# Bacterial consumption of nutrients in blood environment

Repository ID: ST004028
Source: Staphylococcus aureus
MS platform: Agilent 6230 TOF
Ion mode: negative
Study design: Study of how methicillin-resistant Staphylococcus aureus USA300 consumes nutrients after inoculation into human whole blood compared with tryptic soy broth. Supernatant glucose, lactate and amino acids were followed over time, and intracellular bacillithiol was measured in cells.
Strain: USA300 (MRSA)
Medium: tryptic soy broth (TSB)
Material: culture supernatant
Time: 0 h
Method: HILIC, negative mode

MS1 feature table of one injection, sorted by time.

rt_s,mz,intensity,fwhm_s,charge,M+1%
614,112.937,2.6e4,123,-,-
614,288.075,2.5e4,17,-,-
614,601.276,1.9e4,11,1,34
614,409.182,1.4e4,14,-,-
614,252.097,1.4e4,17,-,-
614,287.080,9.1e3,21,-,-
614,138.860,7.3e3,92,-,-
615,477.171,5.3e4,11,1,27
615,291.070,8.3e3,19,-,-
615,380.135,7.4e3,11,-,-
616,223.082,5.1e4,17,1,16
616,598.282,2.9e4,10,1,33
616,403.157,7.0e3,24,-,-
617,573.317,1.4e4,63,1,45
617,360.107,1.2e4,36,-,-
618,420.997,7.4e3,92,-,-
619,1165.808,1.2e4,14,-,-
619,684.256,8.9e3,9,1,46
619,268.040,6.7e3,18,-,-
620,566.255,8.3e3,13,1,36
621,379.138,1.4e4,11,-,-
621,327.071,9.8e3,5,-,-
621,137.967,9.7e3,76,-,-
621,381.136,6.8e3,11,-,-
622,115.920,1.8e4,96,-,-
622,1065.925,1.2e4,91,1,45
622,571.496,1.2e4,68,-,-
622,157.009,1.1e4,65,-,-
622,1166.812,7.7e3,16,1,101
623,217.029,2.4e4,83,-,-
623,129.975,1.7e4,47,-,-
623,463.182,1.4e4,26,1,37
623,349.125,1.3e4,9,-,-
623,160.914,7.5e3,86,-,-
624,136.861,4.6e4,85,-,-
624,94.924,1.9e4,80,-,-
624,296.055,1.3e4,15,-,-
624,353.010,1.3e4,40,-,-
624,411.054,1.1e4,35,-,-
624,146.923,1.0e4,70,-,-
624,495.301,9.3e3,57,-,-
624,983.993,8.0e3,131,-,-
624,197.022,7.3e3,17,-,-
625,182.029,9.9e3,55,-,-
625,357.132,9.1e3,58,-,-
625,268.036,7.7e3,13,-,-
625,296.979,6.7e3,65,-,-
626,210.967,4.3e4,62,-,-
626,286.949,2.8e4,37,-,-
626,958.972,2.6e4,137,-,-
626,208.932,2.5e4,30,-,-
626,116.927,1.4e4,119,-,-
626,218.961,1.1e4,43,-,-
626,355.005,9.4e3,58,-,-
626,323.073,8.1e3,32,-,-
626,127.013,6.9e3,80,-,-
626,242.049,6.7e3,41,-,-
627,146.964,1.8e4,35,-,-
627,275.039,9.1e3,34,-,-
627,154.034,7.2e3,21,-,-
628,92.927,2.8e4,82,-,-
628,216.036,6.8e3,53,-,-
628,365.032,6.4e3,8,-,-
629,136.886,3.5e4,93,1,13
629,155.011,3.2e4,70,1,11
629,279.081,1.0e4,21,-,-
629,403.179,8.3e3,11,-,-
629,136.976,7.9e3,32,-,-
629,186.001,7.9e3,46,-,-
629,331.083,6.3e3,22,-,-
631,454.183,2.6e4,20,1,27
631,1021.611,7.5e3,8,-,-
632,330.077,4.3e4,20,-,-
632,252.062,2.1e4,20,-,-
632,376.166,1.7e4,21,-,-
632,296.052,1.5e4,8,-,-
632,194.101,1.1e4,23,-,-
632,174.044,1.0e4,19,-,-
632,595.143,8.1e3,14,-,-
632,248.039,7.9e3,58,-,-
632,268.038,7.0e3,19,-,-
632,578.278,6.4e3,16,-,-
633,160.841,1.1e4,55,-,-
633,238.984,1.1e4,119,-,-
633,135.894,8.9e3,86,-,-
633,254.058,7.8e3,20,-,-
633,485.200,7.3e3,12,1,47
634,184.073,9.0e3,21,-,-
634,378.160,7.5e3,14,-,-
636,393.151,4.1e4,8,1,21
636,631.250,2.6e4,8,1,33
636,461.141,9.1e3,9,-,-
636,432.135,8.6e3,10,-,-
636,391.157,8.5e3,12,-,-
636,418.176,7.3e3,15,-,-
636,319.126,6.5e3,13,-,-
637,353.181,1.0e4,10,-,-
637,741.323,9.5e3,9,1,51
637,507.146,9.4e3,8,-,-
638,362.145,3.4e4,11,1,27
638,398.123,1.8e4,12,1,26
639,676.305,5.3e4,9,1,36
639,665.301,1.4e4,9,1,42
639,734.264,1.1e4,10,1,47
639,698.286,7.7e3,9,1,44
639,600.246,7.4e3,12,-,-
640,296.097,4.8e4,10,-,-
640,251.093,9.9e3,40,-,-
641,250.093,4.3e4,10,-,-
641,225.057,8.6e3,9,-,-
641,571.133,7.3e3,7,-,-
642,309.155,1.0e4,6,-,-
642,209.972,7.6e3,82,-,-
643,162.838,1.1e4,55,-,-
644,406.150,1.4e4,7,-,-
644,441.209,8.4e3,12,-,-
645,618.672,6.7e3,63,-,-
645,600.232,6.4e3,6,-,-
646,566.258,1.4e4,8,-,-
646,407.167,1.1e4,34,-,-
647,568.214,3.4e4,6,1,32
647,770.338,1.6e4,5,1,38
647,590.194,9.4e3,7,-,-
647,350.101,7.7e3,8,-,-
647,486.187,7.1e3,8,-,-
648,945.415,1.8e4,6,1,43
648,705.330,1.0e4,7,1,41
649,967.398,2.9e4,7,1,50
649,535.207,1.0e4,7,-,-
650,264.108,3.1e4,8,1,16
650,310.114,3.1e4,8,-,-
650,297.101,2.1e4,6,-,-
650,513.222,2.1e4,6,-,-
650,768.894,9.8e3,8,2,100
650,333.082,8.3e3,8,-,-
650,358.045,7.4e3,6,-,-
652,420.164,1.9e4,6,1,26
653,355.121,2.2e4,8,-,-
653,111.867,7.1e3,9,-,-
653,304.123,6.6e3,5,-,-
654,277.106,2.7e4,5,-,-
654,479.227,1.8e4,8,1,31
654,720.301,1.6e4,10,1,44
654,221.060,1.3e4,7,-,-
655,1037.987,6.8e3,15,-,-
656,638.267,4.7e4,6,1,35
656,818.407,4.6e4,6,1,49
656,648.296,3.7e4,6,1,38
656,840.389,2.3e4,6,1,47
656,716.283,1.4e4,7,1,38
656,706.256,1.3e4,6,1,38
656,678.277,1.2e4,7,1,39
656,670.278,1.2e4,6,1,37
656,1183.609,1.0e4,4,1,64
656,784.271,9.4e3,5,-,-
656,774.242,9.3e3,7,1,43
656,696.229,9.1e3,9,-,-
656,898.348,8.3e3,7,-,-
657,419.091,9.8e3,6,-,-
657,697.239,8.9e3,5,-,-
657,686.260,8.3e3,8,-,-
658,756.267,6.8e3,7,-,-
659,291.121,1.9e4,7,1,22
659,369.137,1.9e4,7,-,-
659,493.243,9.3e3,7,-,-
659,351.085,7.5e3,32,-,-
660,500.184,1.3e4,16,1,32
660,424.166,6.4e3,25,-,-
661,306.918,8.2e3,94,-,-
661,298.050,7.5e3,63,-,-
661,126.954,7.4e3,26,-,-
662,204.969,1.5e4,28,-,-
662,154.972,1.5e4,90,-,-
662,509.040,8.2e3,35,-,-
662,1038.001,6.4e3,15,-,-
663,239.088,3.2e4,109,-,-
663,104.953,2.8e4,95,-,-
663,651.345,2.0e4,6,1,42
663,90.132,9.0e3,10,-,-
663,566.999,6.5e3,95,-,-
664,164.946,2.8e4,78,-,-
664,208.932,2.0e4,29,-,-
664,357.041,1.6e4,73,1,19
664,129.975,1.5e4,23,-,-
664,238.930,1.1e4,27,-,-
664,225.061,1.1e4,34,-,-
664,232.934,7.9e3,66,-,-
665,98.957,1.0e4,70,-,-
665,316.947,8.7e3,94,-,-
665,103.975,7.6e3,39,-,-
666,140.985,3.1e4,101,-,-
666,119.946,2.1e4,36,-,-
666,335.061,2.0e4,67,1,20
666,121.943,8.5e3,26,-,-
667,172.940,3.2e4,27,-,-
667,499.010,8.6e3,97,-,-
667,63.983,6.4e3,111,-,-
668,550.262,1.8e4,5,1,42
668,629.260,1.6e4,6,-,-
668,363.037,1.6e4,101,-,-
668,353.008,1.0e4,35,-,-
668,651.243,7.7e3,6,-,-
668,522.164,6.9e3,5,-,-
669,136.864,3.1e4,22,-,-
669,130.955,1.9e4,77,-,-
669,375.065,1.6e4,25,-,-
669,667.340,1.3e4,5,-,-
669,431.024,1.1e4,101,-,-
669,351.093,9.2e3,9,-,-
670,365.034,6.5e3,33,-,-
672,342.163,4.2e4,6,-,-
672,264.147,3.9e4,5,-,-
672,266.144,1.4e4,5,-,-
672,466.266,9.3e3,5,-,-
674,1037.990,7.0e3,25,-,-
675,245.124,9.8e3,4,-,-
676,397.082,1.1e4,4,-,-
676,463.197,1.0e4,5,-,-
676,281.103,8.6e3,5,-,-
677,290.109,2.5e4,4,-,-
677,228.116,1.7e4,4,-,-
677,352.092,1.4e4,6,-,-
677,339.104,1.1e4,4,-,-
677,1044.482,6.4e3,5,-,-
678,301.129,3.8e4,8,1,22
678,293.099,3.7e4,6,-,-
678,337.107,3.0e4,5,-,-
678,415.124,3.0e4,5,-,-
678,353.101,2.0e4,5,-,-
678,316.114,2.0e4,8,-,-
678,371.122,1.7e4,4,-,-
678,539.228,1.4e4,5,-,-
678,431.118,1.2e4,4,-,-
678,335.151,1.2e4,12,-,-
678,355.098,9.0e3,4,-,-
678,260.124,7.0e3,8,-,-
679,257.124,2.4e4,9,-,-
679,695.300,1.7e4,3,-,-
679,501.246,1.6e4,6,-,-
679,434.171,6.6e3,4,-,-
680,283.103,5.7e4,5,-,-
680,629.307,4.6e4,4,1,40
680,396.187,2.8e4,5,-,-
680,373.207,2.8e4,5,-,-
680,375.151,2.6e4,5,-,-
680,330.141,2.2e4,4,-,-
680,416.203,1.6e4,6,-,-
680,402.192,1.1e4,9,-,-
680,925.514,8.2e3,6,-,-
680,430.222,7.9e3,6,-,-
681,423.224,5.7e4,7,-,-
681,453.209,5.5e4,5,-,-
681,591.282,2.3e4,5,1,41
681,705.373,1.6e4,5,1,54
681,480.210,1.6e4,5,-,-
681,720.359,1.1e4,8,-,-
681,359.191,9.0e3,4,-,-
681,399.098,8.9e3,7,-,-
681,340.196,8.9e3,5,-,-
682,746.355,4.0e4,6,1,50
682,673.401,3.9e4,3,-,-
682,380.228,3.3e4,4,-,-
682,684.382,2.8e4,4,1,42
682,485.227,2.7e4,4,-,-
682,553.370,2.2e4,4,-,-
682,471.242,2.1e4,4,-,-
682,920.466,2.1e4,5,1,56
682,357.248,2.0e4,9,-,-
682,812.433,1.8e4,7,1,49
682,526.330,1.7e4,5,-,-
682,270.059,1.4e4,7,-,-
682,463.252,1.2e4,6,-,-
682,292.165,9.9e3,5,-,-
682,768.340,9.5e3,10,-,-
682,894.466,9.0e3,6,1,47
682,858.491,7.9e3,4,-,-
682,789.474,7.9e3,5,-,-
682,798.376,7.6e3,4,-,-
682,693.367,7.1e3,4,-,-
682,210.085,6.4e3,6,-,-
683,1096.668,2.5e4,4,1,61
683,922.553,2.3e4,4,1,50
683,748.443,2.2e4,5,-,-
683,367.122,2.1e4,6,-,-
683,640.401,1.7e4,6,-,-
683,642.326,1.1e4,7,-,-
683,546.249,9.8e3,8,-,-
683,751.387,8.0e3,4,-,-
683,632.300,7.7e3,5,-,-
683,1094.575,6.3e3,4,-,-
684,502.284,3.9e4,7,1,28
684,676.392,3.2e4,6,1,33
684,675.383,2.0e4,9,-,-
684,731.414,1.8e4,8,1,38
684,408.198,1.4e4,4,-,-
684,698.376,1.1e4,7,-,-
684,1021.576,8.1e3,6,-,-
684,452.177,7.2e3,5,-,-
684,334.123,6.9e3,7,-,-
684,286.186,6.7e3,6,-,-
684,584.321,6.3e3,6,-,-
685,393.219,5.2e4,8,-,-
685,695.438,4.9e4,7,1,31
685,331.112,4.5e4,8,1,17
685,520.287,4.5e4,6,-,-
685,366.212,4.4e4,8,1,26
685,543.308,2.8e4,9,1,39
685,350.155,2.4e4,10,1,19
685,753.395,7.6e3,7,-,-
685,615.368,7.3e3,5,-,-
685,872.489,6.5e3,5,-,-
686,290.035,4.8e4,7,-,-
686,222.048,2.0e4,11,-,-
686,717.417,1.5e4,7,1,37
686,579.288,1.4e4,9,-,-
686,414.143,1.3e4,10,-,-
686,403.127,1.0e4,7,-,-
686,317.144,8.3e3,6,-,-
686,239.037,7.5e3,6,-,-
686,581.284,7.4e3,8,-,-
686,739.401,7.0e3,7,-,-
687,209.079,5.0e4,10,-,-
687,369.196,4.9e4,9,1,20
687,383.190,4.8e4,9,1,17
687,219.108,2.2e4,9,-,-
687,565.293,1.4e4,11,1,38
687,302.144,1.1e4,6,-,-
687,231.061,9.8e3,8,-,-
687,534.301,7.0e3,9,-,-
688,394.157,3.4e4,9,-,-
688,368.192,2.9e4,11,-,-
688,411.201,2.7e4,12,1,28
688,401.089,2.2e4,8,-,-
688,585.314,1.9e4,9,-,-
688,211.077,1.7e4,10,-,-
688,437.185,1.6e4,7,-,-
688,394.215,1.4e4,8,-,-
688,432.291,1.4e4,5,-,-
688,323.074,8.9e3,6,-,-
688,458.293,8.5e3,7,-,-
688,610.390,7.8e3,5,-,-
688,245.057,7.5e3,7,-,-
689,338.182,4.4e4,12,-,-
689,454.299,2.2e4,8,1,31
689,399.234,2.2e4,4,-,-
689,517.369,1.9e4,4,-,-
689,131.081,1.5e4,14,-,-
689,661.365,1.5e4,7,-,-
689,801.370,1.2e4,4,-,-
689,247.128,1.0e4,7,-,-
689,589.311,7.4e3,13,-,-
690,433.181,5.6e4,9,1,21
690,633.301,5.5e4,4,1,37
690,352.196,5.4e4,5,-,-
690,260.124,4.3e4,3,-,-
690,294.157,4.1e4,5,-,-
690,283.105,3.6e4,4,-,-
690,669.343,3.3e4,4,-,-
690,617.313,3.0e4,6,1,47
690,688.370,3.0e4,5,1,44
690,355.084,2.6e4,6,-,-
690,443.210,1.7e4,8,-,-
690,277.068,1.7e4,4,-,-
690,793.448,1.7e4,4,-,-
690,501.294,1.6e4,11,-,-
690,519.298,1.6e4,4,-,-
690,711.406,1.4e4,5,-,-
690,484.283,1.4e4,5,-,-
690,296.154,1.3e4,4,-,-
690,455.221,1.3e4,5,-,-
690,1055.607,9.6e3,10,-,-
690,532.276,9.0e3,4,-,-
690,362.140,7.8e3,4,-,-
690,635.320,7.7e3,9,-,-
690,377.068,6.9e3,6,-,-
690,518.262,6.9e3,8,-,-
690,587.324,6.8e3,4,-,-
690,592.304,6.6e3,8,-,-
690,272.171,6.6e3,5,-,-
690,588.404,6.6e3,4,-,-
690,762.413,6.4e3,5,-,-
691,429.196,5.0e4,6,-,-
691,444.245,4.6e4,4,-,-
691,396.206,4.4e4,10,-,-
691,329.217,3.3e4,9,1,23
691,351.178,3.2e4,14,-,-
691,459.206,3.0e4,7,-,-
691,503.353,3.0e4,5,-,-
691,421.231,2.8e4,6,-,-
691,473.221,2.6e4,5,-,-
691,425.213,2.5e4,8,-,-
691,367.123,2.4e4,3,-,-
691,656.380,2.0e4,7,1,65
691,397.203,2.0e4,5,-,-
691,515.311,1.7e4,6,1,35
691,379.207,1.6e4,4,-,-
691,607.292,1.4e4,6,-,-
691,134.866,1.4e4,11,-,-
691,583.312,1.4e4,14,-,-
691,510.262,1.3e4,8,-,-
